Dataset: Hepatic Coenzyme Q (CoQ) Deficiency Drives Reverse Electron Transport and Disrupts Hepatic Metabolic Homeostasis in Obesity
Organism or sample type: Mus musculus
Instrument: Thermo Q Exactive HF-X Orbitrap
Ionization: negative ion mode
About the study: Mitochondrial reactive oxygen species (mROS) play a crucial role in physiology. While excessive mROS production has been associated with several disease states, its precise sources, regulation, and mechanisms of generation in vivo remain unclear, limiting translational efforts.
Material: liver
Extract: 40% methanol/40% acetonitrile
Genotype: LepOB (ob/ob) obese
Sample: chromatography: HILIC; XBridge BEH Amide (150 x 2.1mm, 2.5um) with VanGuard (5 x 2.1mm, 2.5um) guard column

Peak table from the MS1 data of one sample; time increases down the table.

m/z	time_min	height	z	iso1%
127.052	6.06	2.5e4	-	-
227.794	6.06	2.3e4	-	-
318.922	6.06	1.8e4	-	-
134.779	6.06	1.8e4	-	-
360.990	6.06	1.7e4	-	-
132.784	6.06	1.6e4	-	-
436.976	6.06	1.5e4	-	-
302.890	6.06	1.3e4	-	-
142.996	6.09	5.5e4	-	-
344.958	6.09	2.7e4	-	-
187.098	6.09	2.1e4	-	-
338.941	6.09	1.9e4	-	-
478.986	6.09	1.6e4	-	-
420.944	6.09	1.5e4	-	-
378.934	6.09	1.2e4	-	-
220.945	6.11	3.5e4	-	-
204.971	6.11	3.0e4	-	-
100.986	6.11	2.8e4	-	-
180.942	6.11	2.2e4	-	-
278.987	6.11	2.1e4	-	-
286.917	6.11	1.8e4	-	-
204.913	6.11	1.7e4	-	-
302.948	6.13	2.0e4	-	-
90.971	6.13	1.3e4	-	-
368.920	6.13	1.2e4	-	-
165.019	6.15	2.1e4	-	-
180.935	6.15	1.4e4	-	-
190.016	6.18	5.9e4	-	-
322.967	6.18	2.6e4	-	-
131.035	6.20	8.4e4	-	-
129.020	6.20	4.6e4	-	-
173.958	6.20	4.6e4	1	15
288.052	6.20	2.5e4	-	-
240.964	6.20	1.7e4	-	-
159.870	6.20	1.7e4	-	-
332.982	6.20	1.4e4	-	-
155.947	6.20	1.3e4	-	-
154.948	6.23	1.4e5	-	-
212.066	6.23	1.4e5	-	-
178.945	6.23	1.4e5	-	-
76.970	6.23	8.8e4	-	-
374.992	6.23	6.8e4	-	-
204.971	6.23	6.8e4	-	-
174.954	6.23	6.6e4	-	-
143.916	6.23	5.8e4	-	-
158.993	6.23	5.5e4	-	-
236.759	6.23	5.5e4	-	-
132.982	6.23	5.0e4	-	-
152.044	6.23	4.4e4	-	-
117.929	6.23	3.8e4	-	-
99.972	6.23	3.7e4	-	-
236.916	6.23	3.3e4	-	-
99.926	6.23	3.3e4	-	-
195.906	6.23	3.2e4	-	-
236.953	6.23	3.0e4	-	-
100.969	6.23	2.6e4	-	-
114.902	6.23	2.6e4	-	-
238.912	6.23	2.4e4	-	-
404.970	6.23	2.0e4	-	-
456.996	6.23	1.9e4	-	-
362.960	6.23	1.8e4	-	-
134.894	6.23	1.7e4	-	-
100.968	6.23	1.4e4	-	-
238.757	6.23	1.4e4	-	-
162.960	6.23	1.3e4	-	-
294.069	6.23	1.3e4	-	-
203.835	6.23	1.2e4	-	-
181.917	6.25	2.2e4	-	-
352.946	6.25	2.2e4	-	-
132.895	6.25	1.6e4	-	-
116.918	6.27	8.6e4	-	-
98.907	6.27	7.5e4	-	-
192.879	6.27	3.6e4	-	-
204.968	6.27	2.4e4	-	-
140.996	6.27	2.3e4	-	-
100.904	6.27	2.2e4	-	-
263.097	6.27	2.0e4	-	-
485.004	6.30	6.7e4	-	-
94.975	6.30	3.9e4	-	-
306.018	6.30	2.9e4	-	-
283.029	6.30	2.8e4	-	-
762.963	6.30	2.7e4	-	-
422.998	6.30	2.2e4	-	-
184.059	6.30	1.3e4	-	-
656.997	6.32	1.4e5	-	-
492.991	6.32	1.3e5	-	-
574.994	6.32	1.3e5	-	-
498.056	6.32	1.1e5	-	-
509.022	6.32	1.0e5	-	-
403.000	6.32	8.8e4	-	-
138.966	6.32	8.5e4	-	-
92.977	6.32	8.3e4	-	-
143.991	6.32	8.1e4	-	-
739.001	6.32	8.0e4	-	-
120.017	6.32	7.7e4	-	-
291.008	6.32	7.3e4	-	-
320.997	6.32	7.3e4	-	-
265.075	6.32	6.6e4	-	-
155.033	6.32	6.5e4	-	-
140.604	6.32	6.3e4	-	-
